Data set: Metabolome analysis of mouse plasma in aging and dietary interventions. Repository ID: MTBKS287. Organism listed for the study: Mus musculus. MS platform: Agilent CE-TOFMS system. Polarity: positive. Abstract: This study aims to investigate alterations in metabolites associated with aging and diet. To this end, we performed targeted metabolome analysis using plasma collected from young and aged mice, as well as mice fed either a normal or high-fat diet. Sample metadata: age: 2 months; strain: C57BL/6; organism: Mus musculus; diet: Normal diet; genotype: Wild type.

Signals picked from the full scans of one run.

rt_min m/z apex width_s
18.62 64.019 2.6e3 27
18.63 66.024 8.7e3 17
18.63 66.230 7.8e3 7
18.63 66.973 3.0e3 6
18.64 66.926 3.3e3 9
18.65 55.037 1.0e4 11
18.68 97.202 2.3e3 5
18.69 116.986 5.4e3 5
18.70 68.022 3.9e3 10
18.70 107.072 3.4e3 38
18.70 67.275 2.6e3 3
18.71 66.409 5.6e3 7
18.71 67.333 2.6e3 9
18.72 132.066 7.5e3 7
18.72 67.025 3.1e3 5
18.72 297.245 2.5e3 19
18.74 66.625 4.4e3 8
18.75 65.986 8.8e3 6
18.75 165.008 2.6e3 4
18.77 66.389 5.9e3 5
18.78 66.606 4.5e3 6
18.79 129.033 1.0e4 10
18.79 66.196 9.3e3 6
18.79 66.559 4.7e3 5
18.79 311.260 4.0e3 8
18.79 67.446 2.3e3 5
18.80 66.028 8.7e3 6
18.80 68.021 4.0e3 17
18.80 487.366 2.8e3 5
18.82 66.343 6.2e3 5
18.87 66.794 3.7e3 12
18.89 83.149 2.7e3 16
18.90 162.995 3.8e3 23
18.91 66.521 4.9e3 8
18.93 65.939 9.8e3 7
18.93 311.254 4.8e3 89
18.94 307.086 3.9e3 7
18.95 66.460 5.3e3 5
18.95 66.879 3.3e3 5
18.97 67.313 2.7e3 13
18.98 129.033 1.0e4 36
18.98 107.072 3.2e3 5
18.99 93.053 3.9e3 13
19.00 66.160 1.2e4 4
19.02 165.014 2.6e3 8
19.05 66.277 7.3e3 4
19.05 67.026 3.2e3 11
19.08 219.061 3.6e3 5
19.08 66.997 3.1e3 4
19.08 68.072 2.4e3 4
19.09 116.996 5.0e3 13
19.09 311.260 4.3e3 5
19.09 101.009 2.6e3 41
19.13 129.029 1.1e4 11
19.15 66.230 8.2e3 9
19.15 197.229 2.4e3 51
19.17 66.206 8.7e3 6
19.18 65.874 1.0e4 7
19.18 65.963 9.0e3 7
19.18 64.942 2.3e3 4
19.19 297.239 2.7e3 23
19.20 64.018 2.8e3 14
19.21 165.015 2.5e3 5
19.23 55.037 1.0e4 4
19.24 68.018 3.9e3 10
19.24 67.204 3.0e3 10
19.25 66.503 5.1e3 13
19.25 162.995 3.6e3 15
19.27 66.160 1.3e4 23
19.27 116.996 5.1e3 19
19.28 84.959 2.6e3 5
19.32 65.967 9.0e3 5
19.34 66.983 2.9e3 5
19.35 64.985 2.8e3 3
19.35 385.290 2.4e3 15
19.37 64.951 2.3e3 7
19.38 67.162 3.4e3 7
19.40 66.314 6.7e3 4
19.41 251.073 2.6e3 107
19.41 385.298 2.3e3 7
19.43 67.484 2.5e3 5
19.44 68.020 3.9e3 5
19.48 66.296 7.0e3 6
19.48 107.072 3.5e3 10
19.49 66.230 7.8e3 7
19.49 135.028 4.0e3 156
19.50 84.962 2.8e3 83
19.51 162.991 4.0e3 6
19.51 93.054 3.7e3 4
19.51 297.245 2.7e3 43
19.52 66.634 4.4e3 7
19.52 87.081 2.9e3 123
19.53 311.254 4.4e3 4
19.53 67.294 2.8e3 5
19.57 55.037 1.1e4 5
19.58 93.050 4.4e3 59
19.60 66.024 8.8e3 15
19.60 165.008 2.8e3 21
19.60 197.224 2.3e3 9
19.61 68.023 3.9e3 9
19.61 162.995 3.6e3 18
19.61 67.474 2.2e3 6
19.62 67.190 3.3e3 6
19.63 66.300 7.1e3 7
19.63 385.291 2.5e3 35
19.63 84.077 2.3e3 272
19.64 66.639 4.3e3 6
19.65 116.997 4.8e3 8
19.65 64.016 2.6e3 5
19.65 267.228 2.4e3 33
19.67 162.990 3.8e3 7
19.69 129.033 1.1e4 11
19.69 66.028 8.6e3 6
19.69 51.106 2.4e3 67
19.69 164.984 2.4e3 8
19.69 183.211 2.3e3 62
19.70 66.173 1.2e4 5
19.70 65.902 9.7e3 7
19.70 425.216 6.5e3 9
19.70 66.837 3.5e3 7
19.72 67.446 2.3e3 17
19.73 68.017 4.1e3 7
19.74 101.009 3.0e3 59
19.77 68.022 3.7e3 10
19.79 129.029 1.0e4 16
19.79 413.323 3.8e3 240
19.79 297.245 2.5e3 8
19.80 116.986 4.8e3 17
19.80 66.728 4.1e3 7
19.80 125.039 2.8e3 68
19.81 66.024 8.8e3 7
19.81 67.484 2.2e3 6
19.82 107.072 4.2e3 17
19.82 165.015 2.9e3 9
19.83 107.069 4.0e3 18
19.83 67.242 2.8e3 6
19.83 117.010 2.8e3 7
19.84 311.254 4.8e3 55
19.84 66.644 4.3e3 5
19.84 68.076 2.6e3 6
19.85 162.991 4.1e3 9
19.85 83.149 2.7e3 44
19.85 385.298 2.7e3 12
19.87 153.035 7.3e3 155
19.88 93.050 3.7e3 3
19.88 66.917 3.2e3 6
19.90 68.019 4.1e3 13
19.90 297.239 2.6e3 15
19.92 66.182 1.3e4 7
19.93 251.073 2.5e3 20
19.94 66.230 8.0e3 5
19.95 55.037 1.0e4 9
20.00 67.025 3.3e3 12
20.02 66.804 3.6e3 7
20.02 122.059 2.2e3 11
20.04 93.053 4.0e3 22
20.07 87.080 2.5e3 25
20.10 129.033 1.0e4 14
20.10 68.016 4.1e3 5
20.11 66.230 7.8e3 5
20.11 297.245 2.7e3 27
20.13 116.996 5.1e3 13
20.14 66.521 4.8e3 7
20.14 162.995 4.0e3 9
20.14 182.038 3.0e3 13
20.17 67.408 2.3e3 5
20.17 67.541 2.3e3 5
20.18 66.029 8.7e3 9
20.19 66.272 7.5e3 6
20.19 66.841 3.5e3 7
20.20 65.963 9.0e3 5
20.21 66.916 3.5e3 9
20.21 67.384 2.5e3 5
20.22 107.069 3.4e3 5
20.22 182.033 2.8e3 5
20.23 66.371 6.1e3 5
20.24 276.120 5.9e3 8
20.29 97.171 5.2e3 5
20.30 59.050 2.5e3 17
20.31 182.038 2.8e3 7
20.32 66.799 3.8e3 7
20.32 385.290 2.6e3 34
20.33 66.615 4.6e3 3
20.33 107.072 3.4e3 7
20.33 87.080 2.3e3 15
20.35 165.014 2.8e3 10
20.35 164.985 2.3e3 10
20.37 93.053 4.2e3 7
20.37 68.077 2.7e3 6
20.38 413.330 3.1e3 5
20.40 487.366 3.0e3 7
20.42 66.568 4.6e3 6
20.42 311.260 4.1e3 7
20.42 66.841 3.7e3 4
20.42 66.874 3.5e3 9
20.43 66.029 8.7e3 10
20.47 55.037 9.7e3 3
20.48 107.069 3.8e3 13
20.52 297.238 2.9e3 8
20.55 66.526 5.0e3 4
20.55 162.995 3.8e3 17
20.57 66.577 4.7e3 7
20.57 97.171 3.6e3 17
20.57 101.009 2.3e3 7
20.58 297.245 2.6e3 44
20.59 55.037 1.0e4 3
20.59 68.017 3.8e3 17
20.59 64.020 2.8e3 82
20.61 165.015 2.4e3 3
20.62 267.228 2.3e3 7
20.63 66.253 7.7e3 4
20.63 297.239 2.8e3 6
20.63 223.102 2.2e3 3
20.64 66.207 9.1e3 5
20.64 67.200 3.1e3 5
20.67 87.082 2.7e3 9
20.68 116.996 5.5e3 10
20.70 311.254 4.4e3 14
20.70 64.951 2.3e3 8
20.71 66.728 4.0e3 6
20.71 97.173 3.7e3 6
20.72 66.526 5.1e3 5
20.72 66.766 3.7e3 3
20.72 165.014 2.6e3 5
20.73 65.991 9.0e3 5
20.74 487.366 2.8e3 6
20.75 201.112 2.4e3 13
20.77 129.033 1.2e4 18
20.77 107.072 3.6e3 20
20.79 66.024 8.6e3 4
20.80 67.380 2.6e3 8
20.81 97.171 3.7e3 30
20.82 87.080 2.4e3 15
20.82 197.229 2.4e3 126
20.83 425.219 7.1e3 195
20.83 84.962 2.8e3 102
20.83 101.009 2.8e3 29
20.84 66.253 8.0e3 8
20.85 162.990 4.5e3 21
20.88 66.596 4.7e3 3
20.88 66.785 3.7e3 5
20.88 165.015 2.9e3 6
20.88 117.008 2.7e3 9
20.89 93.050 4.1e3 19
20.90 83.149 2.5e3 22
20.91 66.813 3.6e3 9
20.92 311.260 4.3e3 7
20.92 66.832 3.6e3 7
20.92 251.073 2.9e3 46
20.92 67.370 2.4e3 5
20.94 267.234 2.3e3 19
20.95 65.818 1.1e4 7
20.95 425.212 6.3e3 8
20.98 297.239 2.8e3 19
20.98 182.038 2.8e3 9
20.98 385.290 2.6e3 22
20.99 165.008 2.6e3 22
21.00 68.075 2.7e3 6
21.00 201.111 2.3e3 17
21.01 116.996 5.0e3 5
21.01 251.079 2.3e3 9
21.02 66.253 7.7e3 3
21.02 68.020 4.0e3 21
21.05 182.032 3.3e3 9
21.05 385.298 2.2e3 7
21.07 64.017 2.7e3 28
21.09 64.980 3.0e3 8
21.09 203.083 2.6e3 7
21.10 66.181 1.2e4 5
21.10 66.033 8.1e3 6
21.10 162.995 3.6e3 5
21.12 107.072 3.7e3 25
21.13 311.254 4.8e3 17
21.13 66.851 3.5e3 7
21.14 162.990 4.2e3 19
21.14 182.032 3.4e3 7
21.14 83.149 2.5e3 15
21.15 151.094 5.1e3 555
21.15 377.323 2.6e3 5
21.18 66.832 3.3e3 6
21.18 66.997 3.1e3 5
21.19 68.019 4.0e3 13
21.19 87.080 2.7e3 34
21.20 66.493 5.1e3 6
21.21 66.775 3.7e3 7
21.22 129.029 1.1e4 12
21.22 165.008 2.6e3 8
21.22 97.211 2.3e3 5
21.24 135.028 3.7e3 33
21.25 101.012 2.7e3 6
21.27 66.465 5.2e3 6
21.28 66.253 7.2e3 3
21.28 487.359 3.1e3 36
21.28 67.455 2.3e3 10
21.29 66.160 1.3e4 13
21.29 66.544 5.0e3 8
21.29 101.009 2.8e3 5
21.29 223.102 2.5e3 15
21.30 66.822 3.5e3 5
21.30 297.245 2.5e3 23
21.33 129.033 1.0e4 5
21.34 385.298 2.4e3 17
21.34 97.202 2.4e3 10
21.35 162.995 4.0e3 11
21.37 93.053 3.7e3 14
21.40 165.014 2.6e3 9
21.43 67.375 2.5e3 8
21.44 66.361 6.2e3 9
21.47 65.869 1.1e4 6
21.47 129.033 1.0e4 9
21.47 66.028 8.5e3 4
21.47 68.018 3.9e3 9
21.47 297.238 2.8e3 9
21.48 66.276 7.5e3 6
21.48 66.785 3.8e3 6
21.49 68.997 5.7e3 154
21.51 107.069 3.8e3 5
21.52 66.502 5.1e3 6
21.53 116.996 5.9e3 15
21.53 162.990 4.9e3 19
21.53 137.032 2.7e3 563
21.54 153.035 7.6e3 42
21.54 413.330 3.5e3 6
21.58 66.681 4.1e3 7
21.58 83.149 2.6e3 11
21.59 66.160 1.3e4 13
21.59 66.024 8.5e3 6
21.59 66.427 5.5e3 5
21.59 69.000 5.2e3 3
21.60 67.026 3.3e3 17
21.60 125.039 3.0e3 249
21.60 487.358 2.8e3 37
21.61 64.020 2.6e3 13
21.65 67.219 2.8e3 7
21.65 267.228 2.5e3 16
21.65 201.112 2.3e3 17
21.67 129.029 1.1e4 16
21.67 66.206 9.4e3 7
21.67 66.870 3.5e3 8
21.67 66.992 3.1e3 7
21.67 68.067 2.7e3 7
21.68 165.014 2.6e3 11
21.68 164.985 2.4e3 11
21.69 66.427 5.5e3 8
21.69 101.013 2.6e3 15
21.71 68.020 3.8e3 8
21.71 251.073 2.8e3 85
21.74 129.033 1.0e4 24
21.75 68.998 5.7e3 52
21.75 66.493 5.2e3 7
21.75 64.019 2.7e3 8
21.79 66.794 3.5e3 7
21.79 182.038 2.9e3 5
21.80 223.102 2.3e3 61
21.81 87.080 2.5e3 22
21.84 67.361 2.5e3 5
21.85 66.418 5.8e3 5
21.85 162.990 3.8e3 11
21.85 182.033 2.9e3 6
21.85 165.015 2.8e3 5
21.85 83.149 2.6e3 30
21.88 55.037 1.1e4 5
21.89 425.212 6.1e3 5
21.89 93.050 4.1e3 28
21.90 66.507 5.2e3 5
21.91 267.228 2.4e3 6
21.91 97.202 2.3e3 4
21.93 116.996 5.3e3 23
21.93 101.009 2.7e3 51
21.95 182.038 3.1e3 23
21.95 297.239 2.5e3 12
21.95 164.985 2.5e3 3
21.98 197.224 2.3e3 8
21.99 67.030 3.1e3 4
22.00 66.024 8.7e3 24
22.01 68.020 4.0e3 6
22.02 66.794 3.7e3 6
22.03 66.846 3.6e3 4
22.03 84.962 2.6e3 49
22.03 183.211 2.3e3 47
22.07 64.016 2.6e3 5
22.08 64.975 2.7e3 8
22.11 65.991 8.8e3 4
22.12 66.973 3.1e3 9
22.13 101.012 2.4e3 7
22.15 425.212 6.2e3 9
22.18 66.281 7.1e3 6
22.18 68.018 4.0e3 21
22.19 385.291 2.5e3 41
22.20 129.029 1.1e4 12
22.22 66.549 4.7e3 6
22.22 297.238 2.7e3 12
22.24 87.080 2.6e3 11
22.27 116.996 5.0e3 17
22.28 66.029 8.6e3 5
22.28 66.780 3.8e3 6
22.29 87.084 2.7e3 5
22.29 64.984 2.5e3 6
22.30 65.977 9.1e3 4
22.30 66.005 8.6e3 4
